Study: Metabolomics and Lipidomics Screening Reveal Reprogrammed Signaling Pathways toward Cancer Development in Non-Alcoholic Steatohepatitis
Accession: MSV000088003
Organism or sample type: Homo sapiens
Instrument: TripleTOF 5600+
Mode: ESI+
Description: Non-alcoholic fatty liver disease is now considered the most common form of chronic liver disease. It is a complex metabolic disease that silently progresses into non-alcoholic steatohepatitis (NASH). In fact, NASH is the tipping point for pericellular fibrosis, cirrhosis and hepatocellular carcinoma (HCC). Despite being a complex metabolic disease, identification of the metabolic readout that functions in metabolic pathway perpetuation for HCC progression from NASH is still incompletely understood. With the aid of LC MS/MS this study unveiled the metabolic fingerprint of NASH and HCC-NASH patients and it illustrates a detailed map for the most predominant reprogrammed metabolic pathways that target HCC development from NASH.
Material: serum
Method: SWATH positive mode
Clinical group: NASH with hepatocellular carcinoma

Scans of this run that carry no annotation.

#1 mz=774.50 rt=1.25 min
158.9659; 19
216.9248; 38
218.9215; 15
226.9538; 100
232.8990; 12
242.9277; 14
342.8728; 9
352.9019; 26
354.8986; 10
362.9289; 22
400.8287; 12
402.8268; 12
410.8618; 17
412.8554; 13
420.8876; 29
422.8877; 11
430.9179; 17
478.8508; 12
488.8775; 14
536.8010; 9
546.8380; 13
548.8327; 10
556.8643; 11
614.8218; 16
616.8132; 13
624.8533; 18
662.7559; 10
664.7509; 13
672.7786; 10
682.8112; 12
684.8044; 10
692.8390; 14
750.7975; 19
752.7991; 17
760.8285; 21
762.8281; 10

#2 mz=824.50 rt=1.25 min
158.9647; 16
216.9239; 35
218.9205; 12
226.9527; 100
242.9269; 14
352.8995; 19
362.9299; 13
402.8267; 10
410.8593; 17
412.8559; 15
420.8876; 23
430.9162; 15
536.8054; 10
538.8003; 12
546.8304; 15
548.8322; 11
556.8621; 13
606.7916; 12
614.8241; 11
672.7802; 16
674.7819; 17
682.8135; 19
684.8060; 12
692.8360; 15
732.7352; 10
740.7646; 13
742.7682; 10
750.7979; 11
800.7218; 17
802.7197; 13
804.7168; 11
808.7594; 20
810.7499; 20
814.7304; 12
818.7828; 18
820.7798; 16

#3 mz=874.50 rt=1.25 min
158.9649; 22
216.9239; 32
218.9205; 12
226.9517; 100
232.8965; 11
242.9264; 17
352.8997; 14
362.9286; 10
410.8575; 13
412.8521; 12
420.8862; 15
596.7590; 10
606.7924; 10
614.8166; 9
664.7446; 9
672.7819; 9
674.7776; 11
724.7012; 10
730.7336; 11
732.7320; 16
740.7610; 13
742.7626; 14
750.8009; 12
752.7937; 11
760.8160; 9
850.6537; 10
856.6927; 21
857.7153; 9
858.6763; 23
860.6852; 19
862.6742; 11
864.6563; 12
866.7102; 19
868.7093; 22
870.7090; 15
872.6888; 15

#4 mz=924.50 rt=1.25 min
158.9645; 20
216.9225; 29
218.9199; 9
226.9515; 100
232.8967; 11
242.9248; 18
352.8965; 8
362.9280; 9
410.8604; 7
420.8878; 7
430.9168; 8
664.7397; 8
732.7337; 7
790.6842; 8
800.7201; 10
810.7336; 9
858.6703; 7
860.6947; 6
901.6934; 8
902.7037; 13
903.7153; 6
904.6833; 12
905.7031; 9
906.6545; 13
908.6170; 8
908.6899; 9
910.7123; 7
911.7232; 6
912.7284; 6
914.6609; 11
915.7216; 7
916.6617; 18
917.6996; 10
918.6390; 8
920.6273; 9
922.6417; 8

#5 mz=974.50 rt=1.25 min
158.9643; 17
216.9235; 27
218.9219; 9
226.9524; 100
232.8976; 9
242.9256; 20
352.9030; 6
362.9251; 7
420.8882; 6
682.8077; 7
850.6636; 6
950.6521; 7
951.7355; 7
952.6807; 15
953.6675; 8
954.6524; 9
954.7454; 9
955.6674; 12
956.6455; 11
956.7560; 6
958.6447; 6
958.7529; 6
959.6765; 9
960.6815; 14
961.6683; 8
962.6839; 10
963.6657; 9
964.6213; 10
965.6553; 13
966.5782; 10
967.6656; 8
968.6608; 10
969.6942; 9
970.6879; 10
971.6853; 7
972.6605; 10

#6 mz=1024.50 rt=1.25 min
158.9654; 18
216.9244; 25
218.9207; 10
226.9536; 100
232.8977; 11
242.9279; 22
327.0524; 7
420.8850; 7
868.7021; 7
936.6968; 7
1000.6434; 10
1001.6501; 10
1002.6801; 20
1003.6777; 11
1004.6929; 27
1005.6791; 10
1006.6689; 14
1007.6597; 10
1008.6650; 21
1009.6937; 14
1010.6484; 16
1012.7108; 24
1013.6610; 15
1014.7065; 12
1015.6570; 16
1016.6868; 8
1018.6522; 18
1019.6676; 11
1020.6530; 12
1021.6146; 9
1022.6456; 10
1022.7341; 9

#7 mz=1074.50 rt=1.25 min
158.9654; 18
216.9255; 26
218.9219; 10
226.9540; 100
232.8989; 14
242.9288; 22
916.6480; 7
1050.5815; 11
1051.6425; 17
1052.6241; 32
1053.6241; 21
1054.6290; 27
1055.6168; 22
1056.6117; 28
1057.6228; 9
1058.6301; 29
1059.6775; 7
1060.6381; 24
1061.6355; 15
1062.6399; 29
1063.6259; 19
1064.6484; 33
1065.6287; 13
1066.6398; 21
1067.6595; 20
1068.6066; 24
1069.6448; 11
1070.6411; 23
1071.6475; 18
1072.6489; 26

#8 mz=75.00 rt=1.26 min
51.0230; 8
53.0033; 14
53.0192; 3
53.0397; 6
55.0186; 2
55.0544; 11
56.0493; 9
56.9647; 4
57.0538; 5
58.0273; 14
59.0499; 100
60.0489; 5
60.0812; 9
61.0294; 9
62.0260; 4
62.5214; 4
64.0185; 6
65.0389; 8
67.0227; 4
68.0510; 10
69.0445; 16
70.0662; 11
72.0801; 9

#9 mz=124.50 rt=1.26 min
53.0385; 4
55.0546; 9
56.0491; 16
58.0649; 7
59.0500; 16
64.0163; 29
65.0387; 14
67.0542; 12
68.0545; 4
68.9810; 6
69.0704; 8
70.0649; 74
71.0671; 5
72.0814; 4
73.0659; 5
77.0385; 13
79.0550; 5
80.0514; 6
80.9482; 100
81.0306; 6
82.0679; 5
82.9453; 33
83.0499; 5
84.0802; 93
85.0838; 6
90.9771; 40
91.0540; 11
93.0569; 5
109.0071; 8
109.0660; 4
110.0124; 6
111.0817; 4
115.0898; 8
116.0702; 12
118.0834; 5
121.0849; 4

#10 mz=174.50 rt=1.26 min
55.0538; 5
68.9831; 8
69.0703; 4
80.9486; 66
82.0623; 4
82.9461; 36
90.9775; 100
91.0544; 4
93.0424; 5
93.0697; 5
107.0852; 4
110.0093; 9
110.0706; 5
115.0519; 4
120.0032; 4
127.0237; 7
128.0649; 5
129.0409; 6
133.0986; 4
138.9084; 7
140.9043; 5
143.0648; 4
149.0236; 8
150.0301; 4
151.1134; 7
155.0793; 11
156.0833; 5
157.0836; 21
158.0903; 7
158.9660; 9
163.0373; 6
163.1197; 5
164.9210; 13
169.0951; 16
170.0968; 8
171.1006; 21

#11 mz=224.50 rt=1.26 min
80.9483; 94
82.9454; 36
90.9766; 100
96.9224; 12
98.9191; 5
106.9499; 6
120.0056; 3
129.0396; 3
129.0717; 3
138.9048; 3
143.0306; 3
145.1023; 4
148.9351; 4
149.0231; 6
150.0149; 4
158.9643; 59
164.9208; 23
166.9168; 3
169.0870; 3
174.9388; 2
177.0292; 3
177.0598; 22
177.1293; 2
180.8955; 3
183.0966; 3
191.0765; 16
202.0678; 6
203.0523; 14
205.1570; 20
206.1636; 3
207.0426; 5
207.1707; 2
216.9205; 6
217.1918; 3
219.1737; 6
220.1837; 5

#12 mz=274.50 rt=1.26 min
80.9478; 100
82.9449; 36
90.9772; 75
96.9216; 13
120.0031; 6
138.9075; 5
140.9046; 4
148.9355; 7
148.9654; 3
149.0246; 49
150.0140; 14
158.9649; 68
164.9223; 37
177.0629; 11
191.0774; 37
193.0296; 3
196.8659; 6
198.8627; 4
200.0417; 4
205.0897; 4
206.8953; 19
207.0511; 4
208.8914; 14
210.8890; 3
216.9241; 61
218.0876; 3
218.9210; 27
222.8793; 6
224.8687; 3
226.9525; 64
227.9575; 4
232.9015; 13
239.1618; 5
242.1651; 3
257.1905; 4
263.0137; 5

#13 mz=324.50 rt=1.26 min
80.9482; 91
82.9453; 32
90.9779; 35
96.9226; 12
98.9193; 4
106.9513; 4
120.0034; 6
138.9061; 5
148.9374; 7
150.0152; 6
158.9659; 18
164.9225; 28
177.0634; 35
191.0788; 83
192.0822; 7
196.8642; 7
198.8644; 8
203.0546; 4
206.8963; 33
207.0520; 5
208.8931; 18
210.8893; 5
216.9244; 100
218.9215; 46
222.8766; 9
224.8757; 6
226.9539; 20
232.9042; 14
242.9286; 6
254.8254; 4
256.8246; 5
280.8446; 4
301.1448; 38
302.1472; 9
306.9824; 9
309.2072; 5

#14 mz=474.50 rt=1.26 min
80.9480; 14
82.9448; 6
90.9770; 15
158.9651; 40
164.9212; 5
177.0631; 5
191.0779; 14
198.8622; 6
206.8957; 19
208.8923; 12
216.9239; 100
217.9281; 5
218.9214; 40
222.8771; 7
226.9530; 83
227.9561; 7
232.8991; 15
234.8951; 6
256.8208; 7
264.8526; 8
266.8517; 8
342.8718; 14
344.8673; 10
352.8999; 23
354.8980; 10
362.9298; 13
390.8006; 6
392.7927; 8
400.8300; 10
402.8279; 10
410.8583; 14
412.8568; 10
420.8887; 13
422.8844; 6
430.9152; 5
467.1057; 10

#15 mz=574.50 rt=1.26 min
80.9480; 8
90.9772; 12
158.9653; 33
191.0780; 13
206.8959; 18
208.8926; 12
216.9241; 94
218.9219; 35
226.9534; 100
227.9543; 9
232.8990; 19
234.8970; 9
242.9272; 9
256.8236; 11
264.8542; 11
266.8516; 11
342.8724; 10
352.9004; 21
362.9301; 11
382.7681; 8
390.8009; 12
392.7990; 18
394.7946; 7
400.8304; 14
402.8281; 14
410.8594; 10
420.8885; 20
422.8881; 8
430.9173; 13
450.7558; 8
458.7892; 11
460.7874; 11
470.8147; 8
518.7431; 9
526.7767; 8
528.7730; 9

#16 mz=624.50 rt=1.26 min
90.9775; 8
158.9648; 25
191.0777; 8
206.8948; 11
216.9233; 84
218.9205; 30
226.9522; 100
227.9556; 8
232.8986; 20
242.9278; 11
266.8497; 8
342.8708; 14
344.8680; 9
352.8999; 26
354.8969; 8
362.9294; 12
390.7997; 9
392.7969; 10
400.8283; 15
402.8271; 13
410.8588; 23
412.8553; 16
420.8876; 18
430.9152; 8
468.8173; 10
470.8130; 9
478.8453; 14
480.8426; 10
488.8770; 12
518.7410; 9
536.8113; 8
538.8021; 10
546.8347; 8
604.7922; 9
606.7896; 10
614.8186; 13

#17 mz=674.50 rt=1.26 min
158.9655; 24
206.8957; 15
208.8920; 10
216.9241; 86
218.9211; 31
226.9534; 100
232.8979; 18
242.9270; 12
264.8547; 11
342.8716; 18
344.8674; 12
352.9004; 24
354.8989; 10
390.8001; 12
392.7986; 15
400.8292; 28
402.8286; 28
410.8592; 38
412.8562; 25
420.8869; 24
422.8860; 11
468.8163; 9
470.8131; 10
526.7742; 15
528.7742; 16
530.7695; 10
536.8066; 19
538.8037; 17
546.8323; 16
548.8325; 12
556.8615; 11
596.7629; 11
654.7221; 13
662.7533; 12
664.7499; 15
672.7819; 15

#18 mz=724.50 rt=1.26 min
158.9653; 21
216.9244; 80
218.9216; 30
226.9537; 100
232.8988; 19
242.9282; 13
342.8714; 18
352.9004; 20
390.8012; 16
392.7997; 19
400.8291; 24
402.8278; 25
410.8599; 30
412.8564; 16
420.8885; 17
458.7884; 12
460.7855; 15
468.8194; 15
470.8159; 13
478.8465; 13
528.7724; 17
536.8015; 14
538.7976; 14
586.7313; 18
594.7675; 16
596.7642; 20
604.7939; 17
606.7874; 17
614.8194; 14
654.7242; 13
662.7527; 12
672.7781; 12
712.6719; 16
714.6801; 14
720.7127; 14
722.7097; 24

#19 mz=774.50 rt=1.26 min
158.9647; 18
216.9239; 67
218.9205; 22
226.9529; 100
232.8979; 19
242.9269; 13
352.8996; 18
390.7987; 14
392.7974; 17
400.8299; 21
402.8266; 17
410.8587; 21
412.8554; 15
420.8879; 17
516.7460; 12
518.7422; 13
526.7743; 12
528.7722; 15
586.7294; 13
596.7603; 13
644.6929; 20
646.6899; 14
652.7218; 13
654.7227; 20
656.7139; 14
662.7546; 13
664.7476; 18
702.6474; 13
722.7049; 12
732.7385; 13
750.7943; 13
760.6066; 13
762.6024; 12
768.6456; 12
770.6439; 21
772.6340; 21

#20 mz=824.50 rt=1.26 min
158.9634; 20
216.9227; 61
218.9201; 22
226.9511; 100
232.8962; 16
242.9253; 13
352.8981; 16
392.7966; 13
402.8235; 17
410.8557; 20
412.8565; 15
420.8872; 16
528.7651; 12
538.7996; 11
644.6861; 11
664.7436; 16
672.7759; 12
674.7784; 14
682.7985; 15
712.6766; 16
714.6752; 11
770.6380; 12
772.6349; 13
780.6606; 15
782.6536; 13
800.7180; 19
802.7157; 17
804.6959; 15
806.6790; 11
808.7396; 23
810.5208; 11
810.7483; 18
812.5308; 11
818.5739; 14
820.5583; 17
822.5565; 11

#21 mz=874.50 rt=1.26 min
158.9647; 21
216.9240; 54
218.9212; 20
226.9531; 100
232.8982; 16
242.9270; 15
400.8295; 11
410.8591; 14
412.8520; 10
528.7708; 10
596.7588; 11
722.7043; 13
724.7065; 10
730.7385; 13
732.7303; 15
740.7665; 13
742.7581; 14
762.6046; 10
782.6675; 10
790.6937; 13
850.6515; 18
852.6442; 22
854.6378; 15
856.6699; 24
857.6744; 13
858.6798; 26
859.6816; 11
860.6770; 23
861.6744; 10
862.6692; 21
864.6548; 16
866.6970; 29
867.6811; 12
868.7054; 28
870.6967; 22
872.6887; 14

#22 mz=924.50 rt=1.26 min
158.9649; 20
216.9228; 47
218.9207; 19
226.9518; 100
232.8983; 18
242.9261; 22
644.6905; 11
654.7216; 12
770.6346; 10
772.6257; 11
778.6660; 10
780.6725; 14
782.6580; 13
790.6887; 17
792.6873; 11
838.6235; 10
840.6317; 14
848.6531; 11
902.6332; 15
903.6390; 11
904.6221; 24
905.6182; 11
906.6098; 30
907.6034; 18
908.6152; 27
909.6119; 13
910.6014; 28
912.6119; 17
913.6212; 10
914.6313; 24
915.6340; 12
916.6412; 31
917.6338; 11
918.6304; 27
920.6329; 19
922.6241; 21

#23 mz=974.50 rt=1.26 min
158.9660; 18
216.9240; 43
218.9215; 14
226.9538; 100
232.8987; 18
242.9278; 16
772.6377; 8
838.6255; 12
840.6227; 8
850.6465; 10
858.6780; 10
950.6208; 11
951.6288; 12
952.6033; 21
953.6169; 9
954.5706; 20
955.6401; 18
956.5585; 22
958.5758; 20
959.6313; 14
960.6069; 22
961.6453; 10
962.6045; 22
963.5683; 10
964.5761; 28
965.5862; 19
966.5576; 21
966.6581; 9
967.6353; 11
968.5796; 26
969.5609; 11
970.5672; 24
971.5927; 9
972.5864; 26

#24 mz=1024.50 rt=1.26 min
158.9658; 19
216.9247; 52
218.9213; 17
226.9537; 100
232.8993; 17
242.9269; 21
810.5386; 9
906.6038; 10
966.5634; 12
976.5800; 12
1000.5975; 12
1001.5962; 14
1002.6138; 35
1003.5968; 14
1004.6011; 23
1005.6037; 21
1006.5570; 15
1007.5786; 13
1008.6060; 20
1009.5930; 23
1010.5961; 24
1011.5916; 12
1012.5683; 24
1013.6182; 12
1014.5651; 27
1015.6246; 12
1016.5016; 12
1016.5878; 13
1017.5911; 19
1018.5855; 22
1019.6243; 11
1020.5323; 9
1020.6112; 13
1021.6125; 13
1022.5792; 26

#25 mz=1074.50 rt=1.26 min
158.9637; 18
216.9235; 51
218.9202; 17
226.9514; 100
232.8978; 20
242.9264; 23
1050.5873; 25
1051.5852; 19
1052.6041; 55
1053.5616; 28
1054.5718; 38
1055.6014; 24
1056.5786; 28
1057.5743; 25
1058.5699; 39
1059.5387; 13
1060.5887; 48
1061.5883; 30
1062.5562; 13
1062.6238; 22
1063.5798; 27
1064.4910; 19
1064.6133; 20
1065.5466; 34
1066.5559; 36
1067.5586; 23
1068.5424; 18
1069.5632; 23
1070.5033; 16
1070.5631; 23
1071.5562; 19
1072.5411; 41

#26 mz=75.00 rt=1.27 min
51.0227; 10
53.0023; 6
53.0191; 1
53.0406; 3
54.0388; 3
55.0177; 2
55.0550; 19
56.0501; 5
58.0235; 3
59.0494; 100
60.0513; 6
61.0305; 10
62.0253; 5
62.5290; 3
64.0159; 11
65.0366; 2
66.0423; 2
67.0218; 2
68.0501; 4
69.0425; 14
70.0638; 9
71.0689; 6
72.0442; 3
72.0795; 3
73.0619; 2

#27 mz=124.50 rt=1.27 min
55.0543; 4
56.0485; 11
58.0621; 2
59.0482; 6
60.0418; 2
61.0278; 2
64.0145; 29
65.0360; 4
67.0531; 7
68.9793; 5
69.0686; 4
70.0643; 42
71.0653; 2
72.0793; 2
73.0611; 5
77.0363; 3
80.0550; 3
80.9466; 100
81.0287; 7
82.0436; 2
82.9435; 34
83.0458; 3
84.0793; 58
85.0819; 4
90.9749; 34
91.0521; 5
91.9801; 2
105.0695; 2
110.0060; 2
110.0654; 3
115.0854; 2
116.0686; 11
117.0700; 3
118.0798; 3
121.0239; 3
122.0915; 2

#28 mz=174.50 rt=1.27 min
55.0541; 4
68.9810; 5
69.0688; 3
80.9467; 100
82.9440; 48
83.0601; 3
84.0788; 6
90.9755; 90
91.0552; 3
93.0437; 6
96.9212; 7
98.9177; 3
110.0094; 5
110.0715; 13
111.0777; 5
117.0708; 3
120.0034; 4
121.0258; 3
127.0234; 4
130.0852; 6
138.0503; 6
138.9045; 8
139.0879; 3
140.9020; 7
148.9330; 5
149.0236; 5
155.0748; 5
156.0785; 4
157.0828; 17
158.9626; 7
161.0882; 3
164.9218; 8
169.0932; 14
170.0910; 4
171.0968; 14
172.1067; 3

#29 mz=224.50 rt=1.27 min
80.9479; 100
82.9455; 31
90.9773; 76
96.9225; 12
98.9199; 5
106.9502; 3
120.0055; 2
121.0301; 1
138.9077; 2
140.9058; 3
143.0300; 2
148.9349; 4
149.0242; 2
150.0135; 2
158.9651; 28
159.0629; 1
159.9679; 1
164.9228; 11
177.0297; 2
177.0621; 12
178.0649; 2
180.9003; 1
191.0777; 8
195.1314; 1
200.0429; 2
202.0720; 5
203.0540; 10
205.0916; 2
205.1583; 8
206.1647; 1
206.8954; 1
207.0554; 2
209.1323; 2
216.9253; 3
218.0865; 1
220.1820; 5

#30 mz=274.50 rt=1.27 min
80.9480; 100
82.9450; 30
90.9770; 41
96.9220; 11
98.9190; 3
120.0033; 3
138.9083; 7
140.9034; 5
148.9377; 5
149.0235; 20
150.0134; 6
158.9652; 28
164.9214; 20
177.0630; 5
191.0776; 14
196.8662; 6
198.8630; 5
200.0427; 3
200.8595; 1
205.0922; 2
206.8954; 18
207.0516; 2
208.8931; 13
210.8888; 2
216.9244; 41
217.9301; 2
218.0888; 2
218.9219; 15
222.8780; 5
224.8726; 4
226.9522; 25
232.9006; 6
239.1597; 2
255.1681; 2
257.1908; 3
263.0151; 2

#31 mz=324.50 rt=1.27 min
80.9477; 97
82.9448; 33
90.9772; 33
96.9223; 15
98.9193; 5
120.0035; 6
138.9050; 7
140.9029; 6
148.9360; 5
150.0136; 7
158.9653; 17
164.9214; 22
177.0614; 23
191.0771; 63
192.0810; 9
196.8649; 15
198.8641; 14
200.0417; 11
206.8955; 38
207.0510; 6
208.8919; 27
210.8903; 6
216.9238; 100
217.9283; 5
218.9215; 46
222.8752; 11
224.8719; 6
226.9531; 20
232.8995; 12
242.9304; 5
254.8259; 8
256.8232; 8
258.8199; 5
301.1434; 36
302.1487; 10
306.9809; 7

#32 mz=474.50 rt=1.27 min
80.9466; 19
82.9440; 7
90.9753; 18
158.9633; 27
177.0602; 6
191.0766; 13
198.8622; 9
206.8937; 25
208.8904; 17
216.9222; 100
218.9198; 42
222.8743; 8
226.9509; 63
232.8976; 16
234.8931; 6
254.8227; 8
256.8206; 12
258.8172; 6
264.8519; 12
266.8483; 12
332.8399; 6
334.8368; 8
342.8689; 13
344.8662; 9
352.8982; 18
354.8918; 7
362.9268; 6
390.7992; 8
392.7957; 11
400.8263; 10
402.8256; 12
410.8572; 12
412.8536; 8
420.8821; 7
467.0985; 11
468.1002; 7

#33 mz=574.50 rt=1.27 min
80.9472; 9
90.9758; 9
158.9644; 22
191.0777; 10
198.8622; 10
206.8934; 23
208.8904; 16
216.9227; 100
218.9203; 35
226.9521; 61
232.8979; 19
254.8234; 13
256.8210; 15
258.8172; 10
264.8522; 15
266.8497; 14
324.8087; 8
342.8673; 8
352.8983; 11
382.7680; 13
390.7968; 15
392.7969; 20
394.7948; 11
400.8279; 16
402.8255; 16
410.8559; 8
420.8860; 9
440.7259; 9
450.7552; 12
452.7518; 8
458.7863; 11
460.7827; 14
470.8131; 9
508.7076; 8
518.7452; 8
528.7715; 9

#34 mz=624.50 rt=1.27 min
90.9755; 10
158.9634; 24
191.0758; 9
206.8931; 18
208.8911; 12
216.9220; 100
218.9199; 33
226.9507; 91
232.8961; 25
234.8941; 10
242.9250; 10
254.8230; 13
256.8204; 16
258.8184; 9
264.8521; 13
266.8498; 13
342.8689; 12
352.8970; 17
380.7703; 9
382.7681; 13
390.7998; 13
392.7968; 17
394.7941; 9
400.8269; 16
402.8254; 18
410.8544; 17
412.8535; 13
420.8847; 12
468.8125; 9
478.8452; 12
508.7160; 13
510.7090; 11
518.7427; 11
604.7904; 11
606.7820; 12
615.1394; 10

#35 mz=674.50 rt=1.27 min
158.9642; 20
206.8951; 16
208.8914; 10
216.9227; 100
218.9199; 34
226.9519; 80
232.8972; 21
234.8945; 9
256.8237; 11
264.8523; 12
266.8494; 13
342.8679; 14
352.8976; 14
390.7997; 15
392.7959; 18
394.7921; 10
400.8272; 26
402.8239; 24
404.8224; 9
410.8545; 29
412.8535; 17
420.8855; 14
460.7805; 10
518.7377; 12
526.7734; 13
528.7693; 19
530.7645; 10
536.8009; 13
538.7980; 15
546.8300; 12
586.7263; 12
654.7201; 14
656.7181; 12
662.7546; 12
664.7461; 17
672.7783; 12

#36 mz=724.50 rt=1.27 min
158.9626; 21
216.9213; 100
218.9187; 34
226.9503; 93
232.8955; 23
264.8517; 13
266.8476; 13
342.8650; 14
352.8931; 16
390.7975; 19
392.7929; 26
400.8280; 27
402.8239; 28
410.8550; 22
412.8516; 13
460.7789; 14
470.8117; 14
518.7370; 17
528.7701; 17
576.6987; 19
584.7292; 15
586.7266; 26
588.7229; 19
594.7604; 17
596.7581; 23
604.7831; 14
606.7838; 15
654.7128; 15
702.6384; 22
704.6445; 16
710.6773; 15
712.6743; 22
714.6718; 18
716.6581; 14
720.7017; 20
722.6986; 28

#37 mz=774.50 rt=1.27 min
158.9624; 21
216.9212; 95
218.9175; 35
226.9502; 100
232.8947; 26
382.7623; 20
390.7981; 23
392.7926; 32
400.8266; 31
402.8212; 29
410.8539; 21
508.7061; 19
516.7418; 18
518.7406; 26
526.7708; 20
528.7704; 24
576.6983; 20
586.7275; 18
596.7584; 18
634.6555; 23
636.6495; 22
642.6908; 18
644.6839; 33
646.6827; 26
652.7178; 22
654.7178; 30
656.7099; 18
664.7455; 25
722.6985; 20
752.5663; 18
760.6017; 32
762.6024; 34
764.5936; 25
768.6362; 27
770.6300; 41
772.6287; 36

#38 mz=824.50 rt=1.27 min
158.9624; 22
216.9217; 94
218.9178; 31
226.9506; 100
232.8961; 27
392.7944; 21
400.8251; 18
402.8236; 20
518.7350; 18
566.6678; 19
576.6968; 21
578.6937; 18
644.6812; 21
692.6190; 20
694.6067; 23
702.6429; 21
704.6350; 20
712.6729; 25
714.6700; 20
760.5953; 23
762.5984; 26
770.6295; 25
772.6290; 24
780.6663; 20
800.4976; 22
802.5020; 21
804.4957; 21
804.6594; 19
808.5294; 37
810.5302; 41
812.5220; 34
814.5275; 23
816.5326; 22
818.5646; 46
820.5626; 36
822.5654; 38

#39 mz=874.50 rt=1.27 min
158.9633; 24
216.9223; 77
218.9199; 25
226.9510; 100
232.8972; 26
242.9274; 19
722.6987; 19
724.6970; 17
732.7379; 17
760.6068; 17
762.6000; 22
770.6307; 15
782.6582; 19
800.5063; 26
802.4934; 25
808.5295; 25
812.5251; 17
814.5198; 16
818.5590; 19
820.5560; 29
822.5616; 19
828.5883; 21
830.5866; 18
850.6497; 29
852.6362; 27
854.6313; 32
856.6697; 22
858.6785; 45
860.6757; 34
862.6065; 18
864.6219; 17
866.6516; 37
867.6043; 15
868.6968; 21
870.5849; 17
872.6475; 21

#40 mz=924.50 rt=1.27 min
158.9626; 24
216.9211; 77
218.9191; 30
226.9501; 100
232.8954; 24
242.9241; 20
654.7159; 19
770.6329; 20
774.6228; 18
780.6625; 23
782.6496; 24
798.4941; 18
800.4904; 29
802.4928; 27
804.4918; 20
808.5328; 29
810.5281; 34
812.5134; 32
814.5181; 21
900.5781; 31
902.5587; 27
904.5858; 46
906.6005; 60
907.6024; 18
908.5988; 52
909.5945; 22
910.5910; 41
911.6030; 23
912.5815; 46
914.5938; 44
915.5928; 21
916.6332; 51
917.6179; 24
918.6376; 27
920.6293; 26
922.5698; 24
